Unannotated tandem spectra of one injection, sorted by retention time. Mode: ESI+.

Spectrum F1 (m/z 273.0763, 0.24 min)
mz, RelativeIntensity (%)
156.0422, 84
183.0342, 14
198.0393, 13
273.0750, 100

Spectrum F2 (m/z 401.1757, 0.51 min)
mz, RelativeIntensity (%)
151.0729, 13
173.0548, 2
217.0809, 3
249.1073, 10
337.1221, 4
369.1494, 44
370.1517, 4
401.1757, 100

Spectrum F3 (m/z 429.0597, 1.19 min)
mz, RelativeIntensity (%)
56.9651, 21
184.0284, 7
208.0282, 42
214.1076, 10
226.0388, 100
227.0432, 6
244.0493, 8
252.0176, 9
270.0287, 7
272.0811, 5
341.0799, 6
412.2852, 4

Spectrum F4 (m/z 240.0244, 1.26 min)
mz, RelativeIntensity (%)
125.0234, 5
142.0500, 5
153.0910, 11
181.0853, 6
196.0347, 9
198.1126, 100
199.1160, 20

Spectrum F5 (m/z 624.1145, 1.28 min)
mz, RelativeIntensity (%)
56.9652, 7
200.2440, 4
208.0278, 65
226.0387, 100
279.2556, 5
341.0793, 29
359.0916, 6
392.1926, 4
429.0654, 5
442.7871, 4
519.7148, 4
524.5663, 4
600.2699, 5

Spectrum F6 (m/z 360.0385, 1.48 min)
mz, RelativeIntensity (%)
116.1071, 3
216.1234, 4
257.0897, 8
360.0382, 100

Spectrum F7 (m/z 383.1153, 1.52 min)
mz, RelativeIntensity (%)
71.0859, 4
118.0651, 7
151.0725, 7
184.0758, 5
190.0862, 5
247.0213, 12
259.0209, 16
277.0511, 6
289.0320, 72
290.0351, 28
291.0291, 19
301.0310, 100
302.0364, 28
303.0298, 18
319.0440, 17
319.0589, 18
321.0378, 5
337.0721, 66
338.0749, 4

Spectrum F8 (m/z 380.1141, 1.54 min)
mz, RelativeIntensity (%)
190.0862, 8
245.0246, 5
257.0243, 16
269.0245, 5
287.0348, 78
288.0391, 5
299.0348, 100
300.0382, 8
317.0449, 29
335.0558, 9

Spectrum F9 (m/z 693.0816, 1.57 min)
mz, RelativeIntensity (%)
357.0380, 100
358.0410, 18
359.0353, 90
360.0373, 11

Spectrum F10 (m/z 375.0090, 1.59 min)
mz, RelativeIntensity (%)
88.0760, 4
149.0236, 6
221.0117, 27
239.0222, 20
265.0022, 25
272.9931, 5
283.0124, 100
284.0135, 5
287.0340, 5
288.0174, 4
289.9349, 14
292.9958, 6
301.0238, 20
306.0258, 6
311.0072, 26
329.0182, 6
351.9378, 6
356.1306, 4
357.1314, 5
375.0086, 38

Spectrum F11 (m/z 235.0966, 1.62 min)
mz, RelativeIntensity (%)
57.0703, 5
81.0700, 6
95.0857, 5
129.0700, 5
161.0962, 20
163.0752, 4
174.0677, 10
175.0755, 31
179.1067, 6
185.0600, 16
189.0912, 38
191.0704, 15
193.0497, 19
194.0789, 4
203.9967, 7
207.0653, 11
217.0504, 6
217.0859, 100
218.0903, 8
235.0947, 56

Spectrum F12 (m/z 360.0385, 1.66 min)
mz, RelativeIntensity (%)
116.1070, 3
216.1233, 3
257.0900, 6
360.0382, 100

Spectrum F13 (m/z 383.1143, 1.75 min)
mz, RelativeIntensity (%)
118.0653, 5
130.0657, 4
148.0757, 6
172.0762, 5
247.0216, 9
247.0920, 9
259.0222, 21
283.0208, 5
289.0320, 86
290.0355, 20
291.0295, 16
301.0320, 100
302.0348, 23
303.0295, 20
319.0421, 27
331.0425, 5
337.0537, 10

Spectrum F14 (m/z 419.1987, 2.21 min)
mz, RelativeIntensity (%)
161.0551, 6
193.0810, 4
205.0808, 37
237.1071, 12
249.1072, 100
250.1092, 6
419.2001, 18

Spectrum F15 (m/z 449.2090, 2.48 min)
mz, RelativeIntensity (%)
161.0548, 7
173.0549, 23
205.0809, 36
217.0808, 5
237.1072, 22
249.1071, 100
250.1096, 6
272.0804, 5
387.1726, 87
388.1728, 8
407.1292, 4
419.1988, 19

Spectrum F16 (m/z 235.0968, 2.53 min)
mz, RelativeIntensity (%)
57.0702, 5
81.0699, 5
95.0857, 5
102.0914, 5
121.0650, 6
133.0650, 6
151.0731, 5
161.0960, 21
162.0903, 5
174.0678, 9
175.0753, 36
179.1065, 6
185.0597, 17
188.0707, 14
189.0550, 20
189.0907, 41
190.0845, 11
191.0687, 15
193.0494, 17
193.1389, 10
202.1074, 4
207.0632, 7
217.0510, 24
217.0855, 100
217.1197, 5
218.0853, 7
235.0947, 55

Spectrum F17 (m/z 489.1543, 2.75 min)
mz, RelativeIntensity (%)
156.0332, 5
236.0594, 16
238.0752, 23
254.0700, 51
264.0540, 14
282.0650, 100
283.0656, 5
300.0754, 33
305.0807, 8
471.1439, 5
489.1545, 22

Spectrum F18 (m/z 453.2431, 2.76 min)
mz, RelativeIntensity (%)
151.0727, 52
163.0726, 12
165.0884, 69
195.0990, 100
196.1026, 4
227.1252, 20
271.1512, 5
413.2657, 5

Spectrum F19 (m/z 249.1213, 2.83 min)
mz, RelativeIntensity (%)
107.0104, 19
120.0808, 6
124.0733, 43
125.0210, 5
208.0944, 100
209.0979, 5

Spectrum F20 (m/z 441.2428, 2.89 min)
mz, RelativeIntensity (%)
139.0728, 7
151.0727, 21
153.0884, 82
165.0884, 80
177.0884, 6
181.0833, 16
183.0990, 69
195.0990, 100
196.1026, 4
215.1250, 8
225.1091, 5
227.1250, 19
239.1250, 6
333.1639, 5
345.1642, 48
346.1666, 6
377.1890, 4
409.2164, 10

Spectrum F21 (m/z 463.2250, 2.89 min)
mz, RelativeIntensity (%)
205.0809, 18
237.1071, 14
249.1071, 100
250.1099, 6
463.2249, 24

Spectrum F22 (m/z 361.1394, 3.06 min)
mz, RelativeIntensity (%)
86.0964, 5
170.0599, 5
178.0862, 9
199.1235, 6
200.0943, 5
201.1233, 6
213.1020, 5
227.1181, 13
255.1129, 38
273.1235, 100
274.1271, 10
283.1078, 39
297.1238, 4
301.1182, 54
302.1219, 6
315.1343, 12
333.1443, 23
343.1272, 15
361.1359, 58

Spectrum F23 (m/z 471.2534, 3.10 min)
mz, RelativeIntensity (%)
139.0728, 5
151.0727, 38
153.0883, 34
163.0726, 22
165.0884, 67
177.0882, 7
181.0833, 13
183.0990, 30
195.0990, 100
196.1006, 5
207.0989, 7
213.1092, 14
225.1094, 18
227.1250, 21
239.1250, 12
252.0543, 5
257.1357, 4
270.0649, 29
271.0683, 13
288.0757, 7
345.1642, 25
357.1642, 7
377.1902, 5
389.1909, 7
421.2162, 4
429.1331, 16
430.1362, 27
431.1432, 5

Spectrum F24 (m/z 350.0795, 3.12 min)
mz, RelativeIntensity (%)
211.9641, 16
229.9746, 5
250.0158, 8
268.0268, 100
269.0303, 8
286.0373, 52
291.0425, 6
304.0476, 10
307.1653, 7
309.0532, 66
310.0573, 7
327.0637, 17
350.0795, 10

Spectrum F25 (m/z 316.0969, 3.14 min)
mz, RelativeIntensity (%)
102.0935, 5
156.1384, 17
158.9965, 5
177.0071, 9
234.0429, 6
252.0541, 16
270.0651, 100
271.0682, 7
283.1077, 22
284.1116, 5
288.0756, 29
293.0810, 15

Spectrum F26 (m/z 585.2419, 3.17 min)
mz, RelativeIntensity (%)
172.0969, 20
212.1284, 4
214.1076, 23
260.0896, 17
304.1156, 100
305.1189, 8

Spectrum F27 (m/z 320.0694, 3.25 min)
mz, RelativeIntensity (%)
120.0575, 7
151.0391, 5
158.9739, 6
159.0917, 4
160.0955, 5
163.0728, 4
179.1068, 7
238.0152, 7
256.0268, 66
259.0602, 9
274.0374, 67
275.0402, 4
279.0427, 100
280.0455, 7
297.0532, 18
302.1570, 5
320.0694, 12

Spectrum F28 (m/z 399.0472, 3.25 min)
mz, RelativeIntensity (%)
299.1008, 2
303.0290, 2
339.0273, 37
340.0306, 4
399.0483, 100

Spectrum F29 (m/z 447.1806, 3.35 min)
mz, RelativeIntensity (%)
139.0728, 6
240.0541, 15
258.0650, 92
259.0671, 8
276.0757, 23
281.0813, 6
360.1053, 5
405.1332, 30
406.1536, 100
407.1567, 12
424.1643, 39
425.1683, 5
428.1315, 13
429.1345, 6
447.1830, 10

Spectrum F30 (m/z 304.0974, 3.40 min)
mz, RelativeIntensity (%)
113.0598, 48
217.0860, 12
240.0541, 13
243.0655, 4
258.0650, 100
259.0684, 5
261.0757, 20
276.0755, 23
281.0810, 14

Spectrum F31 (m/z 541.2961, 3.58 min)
mz, RelativeIntensity (%)
151.0727, 41
163.0726, 30
165.0883, 79
177.0882, 64
195.0989, 100
207.0988, 75
227.1249, 11
239.1250, 30
253.1409, 5
258.0645, 7
271.1515, 6
283.1512, 47
289.1612, 5
301.1621, 13
315.1775, 10
452.1284, 7
456.1327, 6
516.1450, 10

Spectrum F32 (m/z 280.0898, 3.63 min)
mz, RelativeIntensity (%)
55.0182, 34
168.1019, 5
175.0753, 4
177.0549, 5
177.0910, 9
187.0753, 8
189.0910, 9
191.0703, 39
192.0737, 7
205.0860, 22
206.0895, 5
207.0652, 27
208.0686, 5
215.0703, 11
217.0859, 100
218.0893, 24
219.0652, 87
220.0685, 21
233.0808, 43
234.0843, 11
235.0969, 6
243.0652, 29
244.0685, 8
245.0812, 4
258.0916, 8
261.0757, 94
262.0792, 28
280.0899, 12

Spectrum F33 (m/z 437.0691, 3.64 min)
mz, RelativeIntensity (%)
287.0703, 28
288.0752, 5
299.0702, 100
300.0736, 13
315.0652, 32
316.0724, 43
317.0790, 14
437.0690, 56

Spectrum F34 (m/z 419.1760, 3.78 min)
mz, RelativeIntensity (%)
345.0168, 1
362.1050, 25
363.1120, 12
364.1158, 1
378.0507, 11
401.1609, 1
401.1955, 1
419.1744, 100

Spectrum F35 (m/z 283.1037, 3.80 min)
mz, RelativeIntensity (%)
177.0883, 100
207.0989, 19
260.0874, 17
283.1035, 9

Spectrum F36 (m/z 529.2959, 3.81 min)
mz, RelativeIntensity (%)
151.0727, 11
153.0883, 17
163.0726, 21
165.0883, 84
177.0883, 87
179.1041, 7
183.0990, 21
195.0990, 100
207.0989, 99
208.1023, 6
209.1146, 12
223.1302, 34
225.1095, 21
227.1250, 6
237.1094, 14
239.1251, 26
241.1407, 11
253.1408, 21
269.1359, 10
271.1515, 12
283.1513, 59
284.1541, 6
301.1617, 12
315.1777, 8
357.1639, 11
401.1906, 7
433.2163, 23
497.2691, 8

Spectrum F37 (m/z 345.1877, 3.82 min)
mz, RelativeIntensity (%)
163.0727, 55
177.0884, 100
178.0925, 4
204.1078, 4
207.0990, 62
239.1252, 9
269.1358, 5

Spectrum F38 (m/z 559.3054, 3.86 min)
mz, RelativeIntensity (%)
151.0727, 15
153.0884, 5
163.0727, 32
165.0884, 24
177.0883, 62
183.0990, 4
195.0990, 41
207.0989, 100
208.1019, 4
209.1143, 4
223.1300, 5
225.1097, 4
227.1251, 10
239.1251, 27
269.1356, 30
283.1514, 34
287.1468, 5
301.1618, 16
315.1776, 4
433.2164, 5
451.1175, 6
469.1292, 4
515.1336, 6

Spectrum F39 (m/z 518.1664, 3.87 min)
mz, RelativeIntensity (%)
153.0910, 6
181.0858, 4
198.1125, 100
199.1159, 6
231.0652, 6
303.0499, 16

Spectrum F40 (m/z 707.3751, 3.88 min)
mz, RelativeIntensity (%)
247.1669, 30
387.2139, 100
388.2174, 14

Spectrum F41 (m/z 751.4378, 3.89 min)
mz, RelativeIntensity (%)
247.1668, 25
387.2138, 100
388.2173, 13

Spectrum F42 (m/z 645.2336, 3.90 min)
mz, RelativeIntensity (%)
336.0037, 16
345.0164, 6
374.0558, 4
392.0662, 96
393.0689, 9
448.1287, 100
449.1317, 13

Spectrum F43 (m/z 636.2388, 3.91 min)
mz, RelativeIntensity (%)
124.0394, 4
180.1019, 5
278.0502, 14
439.1341, 15
440.1375, 3
442.0847, 6
456.1502, 5
457.1449, 64
458.1472, 9
472.1315, 3
636.2390, 100

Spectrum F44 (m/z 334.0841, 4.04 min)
mz, RelativeIntensity (%)
158.9739, 9
252.0307, 7
270.0423, 67
271.0452, 5
288.0529, 71
289.0558, 6
293.0582, 100
294.0610, 10
311.0688, 20
334.0847, 11

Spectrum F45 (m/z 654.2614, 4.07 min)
mz, RelativeIntensity (%)
278.0502, 17
439.1342, 8
456.1498, 5
457.1448, 100
458.1469, 17
636.2390, 7

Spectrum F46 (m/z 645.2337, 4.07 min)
mz, RelativeIntensity (%)
336.0038, 15
345.0164, 6
374.0556, 5
392.0662, 93
393.0691, 9
448.1288, 100
449.1319, 13

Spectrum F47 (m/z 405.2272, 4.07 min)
mz, RelativeIntensity (%)
86.0965, 1
163.0365, 3
196.0945, 1
229.1562, 7
230.1587, 1
236.0888, 1
247.1668, 9
248.1700, 2
263.1616, 1
264.1653, 3
309.1790, 2
359.1298, 1
359.2198, 1
369.2035, 8
370.2071, 1
373.1241, 1
387.1756, 2
387.2150, 7
388.2214, 1
405.2248, 100

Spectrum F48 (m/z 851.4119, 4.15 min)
mz, RelativeIntensity (%)
321.1024, 5
363.1855, 4
419.1753, 100
420.1783, 13
455.2263, 11
548.2660, 45
549.2692, 7
654.3071, 7

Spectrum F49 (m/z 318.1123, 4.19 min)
mz, RelativeIntensity (%)
254.0697, 14
272.0805, 100
273.0828, 7
290.0911, 28
295.0964, 12

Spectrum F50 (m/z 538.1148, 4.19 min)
mz, RelativeIntensity (%)
178.0839, 36
208.0403, 30
209.0480, 18
293.0417, 5
310.0447, 26
311.0523, 31
425.0168, 4
478.0928, 4
496.1036, 100
497.1069, 16
538.1143, 15

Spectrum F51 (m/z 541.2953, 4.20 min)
mz, RelativeIntensity (%)
165.0883, 14
177.0883, 87
195.0989, 21
207.0988, 100
253.1407, 5
269.1353, 4
283.1512, 63
284.1540, 4
301.1617, 18
315.1773, 5

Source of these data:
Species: Alternaria
MS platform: Q Exactive
This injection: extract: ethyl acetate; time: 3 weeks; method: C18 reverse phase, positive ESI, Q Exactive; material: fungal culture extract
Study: Chemical and Genetic Fungal Diversity
